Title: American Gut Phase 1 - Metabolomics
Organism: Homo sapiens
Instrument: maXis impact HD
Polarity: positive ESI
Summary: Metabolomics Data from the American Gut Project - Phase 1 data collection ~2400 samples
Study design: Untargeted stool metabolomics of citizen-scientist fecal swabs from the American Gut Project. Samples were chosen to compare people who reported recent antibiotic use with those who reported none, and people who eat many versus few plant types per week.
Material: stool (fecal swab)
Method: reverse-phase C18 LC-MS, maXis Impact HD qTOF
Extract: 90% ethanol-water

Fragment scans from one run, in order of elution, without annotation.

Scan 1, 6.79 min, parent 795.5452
89.0595	11
133.0844	19
159.1151	5
255.2311	9
791.5262	8
791.5952	41
792.5960	26
793.4838	13
793.5425	8
793.5776	8
795.5461	999

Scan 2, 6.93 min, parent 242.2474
75.0678	15
85.0972	9
86.0612	15
86.1006	13
99.1185	7
117.0694	13
127.1502	11
226.1824	19
231.8926	12
233.9806	14
236.8806	10
242.2484	999

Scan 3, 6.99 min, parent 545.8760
81.0295	158
87.0424	129
87.9650	141
89.0580	784
97.1068	123
117.0892	999
133.0835	442
144.0752	287
155.0987	115
166.0871	144
175.1304	284
177.1122	258
186.1225	115
188.1014	256
232.0961	149
232.1300	164
233.1688	118
254.1421	339
330.3055	121
352.7576	158
439.2515	172
487.3268	152
491.3682	123
535.3867	132
537.3624	485
537.8621	333
543.3936	241
545.8735	740

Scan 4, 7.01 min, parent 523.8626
85.0979	257
89.0611	999
131.0685	257
133.0889	741
144.0747	340
166.0893	360
173.1359	293
177.1103	494
188.0995	443
197.2269	391
210.1162	422
221.1432	273
232.1323	412
254.1420	417
283.1831	268
308.2310	453
330.2386	309
377.2050	520
391.3425	335
403.2784	813
417.2464	669
417.7178	268
421.2419	335
463.3059	813
512.8995	299
515.3618	268
515.8518	788
523.8694	566

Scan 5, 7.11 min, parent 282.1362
149.0272	34
173.0691	34
174.0713	45
191.0610	34
192.0709	61
200.0849	79
201.0981	53
205.1205	52
206.0903	56
207.0929	65
208.1535	41
215.1091	56
220.0968	44
222.1173	133
228.0793	34
228.1144	69
229.1224	112
231.1185	61
241.1231	234
242.0874	40
242.1299	51
243.1180	83
252.0603	54
252.1268	999
253.1320	46
259.0679	42
264.1255	169
282.1375	391

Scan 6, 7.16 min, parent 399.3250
95.0879	82
109.1000	44
133.0988	57
135.0801	40
135.1164	100
147.1142	43
149.1280	58
153.1284	50
159.1189	49
161.1318	58
163.1129	39
163.1471	36
175.1402	71
195.1363	68
200.1628	50
205.1582	39
211.1690	51
217.1665	39
218.2009	47
246.2275	53
279.2577	50
285.2591	51
340.0629	49
382.3327	54
397.2815	39
397.3109	53
397.3477	61
399.3275	999

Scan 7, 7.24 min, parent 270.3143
85.0977	188
103.0952	95
158.1504	72
183.0927	65
211.2031	78
214.2236	75
215.2210	72
228.2291	119
270.3166	999

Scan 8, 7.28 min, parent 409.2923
85.1024	21
89.0575	8
125.0934	9
133.0850	73
151.0969	8
155.1416	12
165.1569	8
169.1044	9
177.1133	9
195.1213	66
196.1171	13
199.0033	9
210.1145	7
211.1287	42
215.1913	9
329.3085	8
347.3205	9
367.3206	9
371.2384	10
390.2435	8
391.3422	148
392.3468	49
393.3397	9
400.9621	11
402.2018	9
407.2700	43
407.3553	13
409.2914	999

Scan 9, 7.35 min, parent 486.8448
85.1015	285
95.0840	285
133.0835	430
155.0947	285
162.0204	604
164.1051	150
173.0946	165
177.1062	245
188.1009	225
210.1142	290
259.0882	150
276.1572	145
298.1808	140
299.2983	220
310.7849	175
327.1301	155
329.1961	160
362.2195	220
365.8257	145
374.7375	180
399.2950	175
414.2950	145
475.8583	235
478.8298	280
479.3365	145
484.3877	140
484.9598	140
485.3446	999

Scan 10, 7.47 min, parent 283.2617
85.0282	98
85.1018	85
113.0853	67
123.0811	77
161.1314	82
168.9936	49
171.1170	41
179.1383	69
200.1798	74
219.1961	67
240.2668	59
240.9080	64
242.2812	82
242.8638	77
243.1383	59
252.1268	116
264.2805	62
265.2520	51
281.2761	64
283.2653	999

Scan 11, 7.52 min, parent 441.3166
89.0570	28
109.0923	32
133.0996	41
138.1355	29
163.1507	27
175.1417	30
185.0949	31
189.0898	23
189.1622	98
191.1765	30
202.0353	20
203.1816	20
207.1762	26
221.1890	42
229.0442	26
235.2013	20
261.2523	50
277.2470	22
299.2578	36
319.2873	24
321.8674	24
336.3260	45
367.2343	29
395.3811	23
425.2566	31
425.3690	23
426.3810	40
441.3208	999

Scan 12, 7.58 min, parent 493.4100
85.0988	81
89.0581	600
90.0608	79
97.1000	207
99.1146	107
111.1127	45
117.0869	83
127.1459	61
133.0851	999
176.1436	47
177.1104	598
178.1134	71
195.1191	126
211.2413	247
212.2435	47
239.1477	99
241.1599	56
283.1748	883
284.1761	149
299.2940	286
300.2976	48
343.3176	49
371.0436	57
405.3509	61
435.3016	65
449.3793	103
490.3517	48
493.4113	729

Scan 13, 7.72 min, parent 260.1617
109.9593	21
146.0606	70
147.0702	28
158.0861	39
175.0620	150
176.0617	32
188.0668	43
202.0830	49
246.9881	36
258.2877	22
260.1654	999

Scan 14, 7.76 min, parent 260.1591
85.1020	250
121.0911	309
131.0665	297
146.0619	226
158.0588	357
172.0760	226
175.0638	999
176.0673	357
179.0861	381
188.0704	952
225.1507	274
231.1073	404
257.9954	392

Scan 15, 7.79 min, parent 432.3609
91.0533	49
98.9828	610
108.0852	55
145.1022	45
147.0627	45
147.0991	49
148.0806	42
150.0682	68
151.0751	470
162.0648	42
171.1609	74
175.0739	51
177.1581	44
180.0012	47
182.9734	49
191.1080	140
213.0171	72
217.1216	89
219.1240	45
237.1823	74
267.1672	42
371.2635	68
411.8039	70
413.3400	53
414.3469	999
415.3482	224
430.3326	49
432.3598	152

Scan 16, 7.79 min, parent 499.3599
95.0851	53
117.0875	55
125.1300	55
143.1053	37
151.1481	51
153.0005	37
163.1138	57
171.1371	70
193.0513	66
209.1767	46
217.1924	103
226.1768	53
229.0501	57
229.1998	62
239.2306	48
247.2394	42
258.9885	44
263.2755	42
331.2606	51
422.6532	62
445.3182	35
457.2697	57
473.3391	46
496.1952	37
497.2847	48
499.3607	999

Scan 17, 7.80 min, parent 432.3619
98.9833	919
120.0821	82
138.0633	65
141.1076	67
150.0697	113
151.0750	697
152.0895	56
157.0018	56
161.0938	58
163.0980	85
165.0871	60
176.0782	131
178.0902	76
191.1072	236
197.0120	56
198.1582	73
213.0087	116
221.2238	58
259.2411	58
261.1469	67
358.1584	67
403.7779	98
414.3071	174
414.3520	999
415.3486	376
416.3770	65
430.2953	62
432.3578	180

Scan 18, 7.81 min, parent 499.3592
87.0471	99
98.9847	88
143.1064	272
168.1385	61
171.1361	48
247.0515	64
303.3008	67
311.2903	75
363.9477	61
367.2039	80
367.2976	125
376.1259	59
380.1836	56
385.2350	61
385.3508	88
422.8477	48
427.2847	64
439.3408	59
441.2683	48
441.3532	59
455.1514	75
457.2784	69
461.3725	61
479.2832	61
482.3564	56
483.3477	83
496.3475	133
499.3571	999

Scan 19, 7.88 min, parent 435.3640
80.9711	35
89.0588	45
98.9826	999
116.9935	186
138.1388	42
139.1314	27
150.0625	37
151.0754	300
152.0619	38
162.0669	31
172.9933	43
190.0961	28
191.1071	122
197.0105	47
228.9996	28
267.1673	57
281.0992	27
281.1928	27
293.2067	43
310.0959	37
388.2967	33
405.2501	45
415.3487	47
418.3990	27
432.3524	27
433.2165	33
433.2954	28
433.3527	43

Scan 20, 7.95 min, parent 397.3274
86.0947	75
109.1035	119
135.1128	89
143.1071	95
144.0414	150
144.0865	95
159.0695	72
159.1137	65
165.1667	68
167.0859	55
177.0745	85
184.1199	75
199.1506	116
207.1247	126
234.1826	95
247.1471	95
325.2571	99
332.3301	95
381.3076	75
382.1274	75
392.3317	61
397.3268	999

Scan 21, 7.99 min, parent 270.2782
151.1068	42
155.1851	62
181.0998	58
270.2810	999

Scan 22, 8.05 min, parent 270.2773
111.1013	764
177.1569	529
189.0978	911
213.1864	500
215.1519	999
254.2127	705

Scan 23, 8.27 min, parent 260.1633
160.0590	11
162.0509	19
174.0584	20
175.0620	118
176.0640	17
177.0652	19
188.0681	71
202.0839	19
245.1574	14
260.1656	999

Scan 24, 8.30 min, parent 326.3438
88.0730	68
199.1441	91
293.1836	85
308.2251	51
326.3402	999

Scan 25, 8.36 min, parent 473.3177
98.9817	29
147.1155	37
173.0396	29
249.0674	524
250.0681	47
251.0700	26
305.1302	419
306.1344	151
361.1928	999
362.1942	304
363.1987	32
368.2678	20
389.3100	23
417.2543	521
418.2567	86
419.2582	33
471.3319	129
473.3192	710

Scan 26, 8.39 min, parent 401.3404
81.0672	107
120.0875	87
121.1054	75
125.0940	75
149.1307	174
161.0817	78
162.9021	81
175.1147	269
189.1305	119
199.0737	127
207.2108	84
215.1416	122
254.1873	78
271.2039	127
272.2022	119
289.2198	84
293.0629	70
296.2372	81
299.1544	75
313.2435	107
325.2841	127
329.2869	209
357.1949	93
383.3347	310
384.3294	93
399.2340	127
399.2786	113
401.3445	999

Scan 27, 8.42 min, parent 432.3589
98.9825	999
109.1000	59
123.0795	56
151.0761	157
152.0797	68
161.0926	56
164.0838	478
165.1585	77
166.0937	68
173.0944	71
174.0702	61
175.0747	75
176.9842	56
189.0879	153
189.1625	56
191.1049	874
192.1095	159
197.0059	70
203.1028	84
210.9903	58
217.1216	61
221.2239	51
283.2894	63
379.3345	59
396.3722	56
413.3923	58
430.3725	134
432.3595	466

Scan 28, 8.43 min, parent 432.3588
98.9837	999
116.9953	129
124.0835	36
137.0594	33
137.0954	49
139.1462	37
151.0744	70
153.0500	31
160.0882	36
163.1083	38
164.0807	145
165.0924	168
189.0880	59
191.1055	403
192.1107	91
195.0028	47
197.0125	41
205.1226	34
223.1290	41
267.1699	51
281.0961	36
311.2979	39
402.3450	40
414.3475	90
415.3433	59
430.3163	52
430.3775	117
432.3615	316

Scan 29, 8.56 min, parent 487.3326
86.0953	79
140.1042	79
187.0461	124
253.0940	79
263.0805	238
264.0861	198
268.2933	119
269.3153	95
279.6984	82
305.2085	71
313.2706	151
314.2712	71
319.1450	647
320.1482	108
326.2868	391
374.6871	116
375.2014	518
376.1980	201
376.2298	122
431.2741	317
432.2751	103
439.3665	95
450.2740	71
452.1853	71
471.3408	71
485.3540	132
485.3827	328
487.3314	999

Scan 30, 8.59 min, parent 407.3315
83.0887	82
87.0433	38
97.0970	36
98.9832	999
109.0995	57
111.1105	51
113.0951	55
116.9931	145
121.1012	74
133.0901	42
140.0096	59
149.1273	44
203.1784	72
208.1140	67
239.1548	72
259.2003	42
269.1779	82
289.1791	57
321.2900	38
369.2808	36
387.1938	61
395.1733	48
405.3156	219
407.3351	278
